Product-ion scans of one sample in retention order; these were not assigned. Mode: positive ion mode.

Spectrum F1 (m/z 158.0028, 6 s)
55.9348:10 72.9373:2 78.9971:10 88.9684:2 90.9476:2 97.0075:43 106.9919:46 107.9502:2 111.9682:3 125.0024:100 125.9608:3 128.9506:13 135.9453:6 146.9612:7 153.9558:4

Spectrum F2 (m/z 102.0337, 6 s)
56.9652:100 60.0448:4 60.9580:2 70.0128:9 78.9972:3 79.0180:53 84.9597:18 88.0231:20 97.0075:15

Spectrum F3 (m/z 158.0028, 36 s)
55.9348:7 78.9972:9 84.9597:2 97.0076:44 106.9919:45 112.0756:3 112.1120:3 125.0025:100 125.9609:2 128.9506:8 135.9453:4 146.9613:5 153.9559:3

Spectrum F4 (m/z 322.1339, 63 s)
84.9596:4 159.0277:12 163.0276:3 189.0432:3 207.0534:4 232.9275:2 233.0697:7 263.1351:9 277.0951:7 299.0896:3 303.1407:100 304.1440:26

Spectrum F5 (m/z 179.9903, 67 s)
56.9652:3 84.0809:4 84.9598:9 95.0490:2 102.9703:2 106.0651:3 108.0443:13 111.9683:9 112.0757:4 129.9788:4 134.0600:5 138.0915:2 152.0706:10 156.9742:8 162.0913:10 174.9849:100 175.9845:3

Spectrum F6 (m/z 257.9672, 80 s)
84.9598:2 234.9516:100 235.9511:6 248.9402:4 252.9622:6 257.9674:12

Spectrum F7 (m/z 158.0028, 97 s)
55.9348:6 78.9971:9 97.0075:44 97.0647:5 106.9919:43 125.0024:100 128.9506:7 135.9452:4 146.9612:5 153.9558:2

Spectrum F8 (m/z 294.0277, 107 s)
84.9597:8 225.0063:5 232.9275:3 243.0172:100 244.0200:3 257.9674:21 258.9636:3 261.0276:66 262.0320:2 270.9546:5 271.0121:4 275.9773:7 289.0222:4

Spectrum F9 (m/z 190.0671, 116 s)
56.9652:13 81.0337:4 84.9597:100 88.0758:3 88.9525:6 94.0651:3 102.9701:20 119.0016:3 120.9806:9 121.9660:14 126.0440:6 129.0910:6 138.0328:3 139.0515:18 143.9972:3 152.0593:3 152.9526:4 161.0646:33 161.9582:20 162.0909:3 163.0278:6 166.9498:7 167.9770:4 168.0533:9 170.9629:11 172.0968:5 175.9551:54 176.9538:4 184.9606:23 190.0676:12

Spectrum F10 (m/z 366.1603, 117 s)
86.0966:3 90.9765:44 120.0805:14 126.0907:2 163.0275:3 163.0869:14 171.1371:8 175.0652:2 181.0968:48 199.1679:4 207.0533:10 207.0757:30 219.1490:2 220.9345:3 221.8264:2 224.1029:88 233.0681:13 234.0726:2 251.0453:2 251.0781:9 277.0948:9 284.9041:2 285.8739:7 297.8735:2 303.8848:2 307.1610:9 315.8831:12 321.1198:12 325.8686:10 337.9112:2 339.2162:2 343.8788:12 347.1676:58 347.8962:3 348.1702:18 366.1594:100

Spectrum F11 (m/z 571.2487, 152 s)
70.0653:4 81.9155:3 83.9132:3 227.1997:17 248.9484:4 261.8866:4 481.2611:100 482.2610:7 571.2471:29

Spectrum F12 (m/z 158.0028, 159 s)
55.9348:3 78.9970:8 97.0075:45 106.9918:44 125.0023:100 128.9505:3

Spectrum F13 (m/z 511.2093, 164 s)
56.9653:1 89.0598:1 100.9911:1 119.0016:1 133.0176:1 145.0172:1 163.0276:8 177.0431:2 181.0383:2 189.0432:5 203.0578:1 207.0540:10 213.1228:1 221.0697:2 233.0695:15 247.0855:2 251.0799:6 259.0849:1 265.0963:1 277.0950:6 291.1093:1 303.1109:1 321.1223:2 365.1468:2 409.1746:4 452.2178:1 453.2033:3 511.2094:100

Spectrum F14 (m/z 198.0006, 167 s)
84.9597:3 106.9919:5 125.0024:12 142.0336:4 155.0413:10 156.9742:8 158.0026:6 164.0467:20 173.0520:5 174.9848:100 175.9839:3 176.0124:3 179.9899:4 198.0007:35

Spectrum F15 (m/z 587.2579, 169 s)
100.9910:2 119.0015:3 145.0172:4 163.0276:20 181.0381:4 189.0432:17 207.0539:36 233.0694:58 251.0798:29 259.0848:6 277.0952:47 278.0983:2 303.1104:9 321.1217:16 347.1371:9 365.1478:6 391.1643:3 409.1758:3 453.2001:4 497.2265:10 541.2525:100 542.2555:10

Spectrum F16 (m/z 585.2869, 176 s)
207.0533:1 233.0695:2 277.0952:1 485.2971:2 526.2906:2 585.2885:100

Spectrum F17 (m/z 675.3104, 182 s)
89.0593:4 145.0171:5 163.0277:36 181.0385:5 189.0429:18 207.0538:54 225.8736:4 229.1581:4 233.0692:68 251.0797:47 277.0955:65 303.1117:8 321.1210:18 328.2448:4 347.1385:4 365.1486:14 391.1629:5 395.1743:4 409.1760:5 479.2147:4 585.2782:4 629.3036:100 630.3101:8

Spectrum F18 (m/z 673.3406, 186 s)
89.0596:1 107.9448:1 133.0857:1 146.1838:1 163.0282:1 166.1584:1 171.2045:1 275.1074:1 329.8890:1 349.1846:1 355.8723:1 407.1926:1 485.3051:2 496.2322:1 511.1064:1 613.3458:1 614.3453:13 615.3484:6 673.3458:100

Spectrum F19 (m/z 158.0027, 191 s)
55.9348:2 78.9971:8 97.0075:43 106.9918:43 125.0024:100 128.9505:2

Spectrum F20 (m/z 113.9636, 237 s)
56.9652:3 60.9580:3 62.0241:4 70.0290:5 71.0293:100 72.9373:32 80.0345:20 81.0143:2 84.9597:5 90.0196:2 90.9476:14 96.0079:3 96.0807:2 100.0241:5 108.9581:3 113.9635:4

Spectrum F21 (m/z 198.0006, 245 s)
56.9652:4 84.9597:15 95.0490:2 97.0075:6 102.9699:3 106.9919:18 107.0490:3 125.0024:47 133.0648:6 156.9745:8 158.0029:18 170.1172:4 174.9848:100 175.9547:3 175.9848:2 176.0130:12 179.9902:3 180.1020:3 198.0007:44

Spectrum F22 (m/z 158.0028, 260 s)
56.9652:2 78.9971:7 84.9597:3 97.0075:47 106.9919:41 112.0756:2 112.1119:3 125.0024:100 128.9507:2 148.0183:2

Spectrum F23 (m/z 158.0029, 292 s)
56.9653:3 78.9972:8 84.9597:3 90.9766:3 97.0076:44 102.0914:6 106.9920:43 112.0757:4 112.1121:6 125.0026:100 128.9508:2 148.0187:2

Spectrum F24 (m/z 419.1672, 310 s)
81.0699:2 90.9765:4 221.1530:2 337.1116:5 355.1247:7 373.1354:54 374.1399:5 391.1460:100 392.1491:9 409.1563:12 414.1617:5

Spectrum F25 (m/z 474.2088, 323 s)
351.1275:5 369.1396:4 387.1510:32 388.1544:3 405.1617:100 406.1649:8 410.1664:5 423.1721:11 427.2157:4 428.1758:14 445.2257:8 446.2310:4

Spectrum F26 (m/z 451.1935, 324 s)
95.0853:2 351.1269:3 369.1399:3 387.1509:22 388.1545:2 391.2119:3 405.1617:100 406.1653:9 410.1660:3 411.2504:8 423.1731:13 427.2166:2 427.7211:2 428.1788:15 429.1827:2 436.2212:4 436.7212:3 446.1887:7

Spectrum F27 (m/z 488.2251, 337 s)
231.1741:3 365.1430:5 383.1550:6 401.1667:46 402.1701:4 419.1772:100 420.1807:9 424.1824:5 437.1876:12 442.1929:11

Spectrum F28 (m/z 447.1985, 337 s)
89.0594:2 249.1852:2 365.1435:7 383.1553:11 392.1608:10 392.6617:4 401.1668:80 401.6691:6 402.1704:7 410.1738:2 419.1772:100 420.1804:8 424.1807:2 437.1876:13 442.1932:5

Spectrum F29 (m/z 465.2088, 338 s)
87.0440:3 89.0596:3 91.0541:3 105.0696:3 109.1010:3 133.1011:4 147.1168:3 171.1376:3 199.1681:2 227.2004:8 271.1546:2 365.1496:4 383.1571:7 401.1664:48 402.1718:4 419.1769:100 420.1798:12 424.1826:6 437.1897:11 442.1953:16 443.1968:3 460.2062:7

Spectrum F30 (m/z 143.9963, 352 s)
56.9652:12 62.9294:4 70.0128:15 79.0180:100 84.9597:24 88.0231:49 98.0964:4 99.0439:2 102.9701:5 103.9554:3 120.9807:3 121.9660:25 122.0191:4

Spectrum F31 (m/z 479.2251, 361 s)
62.0604:3 67.0546:3 70.0654:3 81.0698:3 87.0441:3 89.0598:8 95.0854:4 133.0855:4 171.1378:4 199.1688:7 337.2728:5 359.2192:7 379.1594:8 397.1693:8 415.1823:69 416.1843:7 419.2399:12 433.1931:100 434.1967:13 438.1968:6 451.2073:14 456.2121:15 474.2226:7

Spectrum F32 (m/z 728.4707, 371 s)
57.0703:4 67.0545:2 81.0701:2 87.0441:2 89.0597:13 95.0855:2 97.1011:3 99.0438:2 109.1011:3 125.0959:2 133.0858:8 171.1379:100 172.1412:5 197.1170:3 215.1278:43 259.1533:4 297.2415:42 298.2446:3 303.1794:2

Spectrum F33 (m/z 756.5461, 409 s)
69.0701:3 71.0857:3 81.0699:3 83.0856:3 87.0440:4 89.0596:28 95.0854:4 97.1011:3 99.0803:2 109.1009:2 133.0857:16 177.1119:4 325.2731:100 326.2766:9

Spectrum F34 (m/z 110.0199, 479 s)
72.9374:3 77.9988:8 82.0652:5 86.0064:4 87.0040:100 88.0041:8 96.0092:11 97.0094:6

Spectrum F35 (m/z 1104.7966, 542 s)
57.0702:3 81.0699:2 89.0595:6 95.0854:4 133.0860:3 171.1373:4 199.1689:31 227.2005:100 228.2033:7 255.2316:31 283.2617:5

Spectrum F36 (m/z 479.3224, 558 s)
98.9837:17 124.9373:38 234.1986:3 302.9850:3 311.1346:13 335.7791:3 370.2623:3 454.8716:3 479.3226:100

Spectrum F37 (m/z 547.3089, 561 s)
93.8757:2 99.0504:2 124.9373:15 311.1353:4 336.0073:3 390.0364:3 479.3233:100 479.3924:4 480.3250:13

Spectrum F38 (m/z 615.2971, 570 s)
59.0497:7 66.0618:6 124.9371:10 227.1483:6 227.1999:11 313.9613:7 479.3217:100

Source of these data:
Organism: Homo sapiens
Acquired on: Q Exactive
Study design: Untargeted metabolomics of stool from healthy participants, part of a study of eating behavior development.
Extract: ethanol-water (9:1)
Clinical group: healthy
Material: stool
Method: C18 RP-UHPLC, Q Exactive, positive mode
Project: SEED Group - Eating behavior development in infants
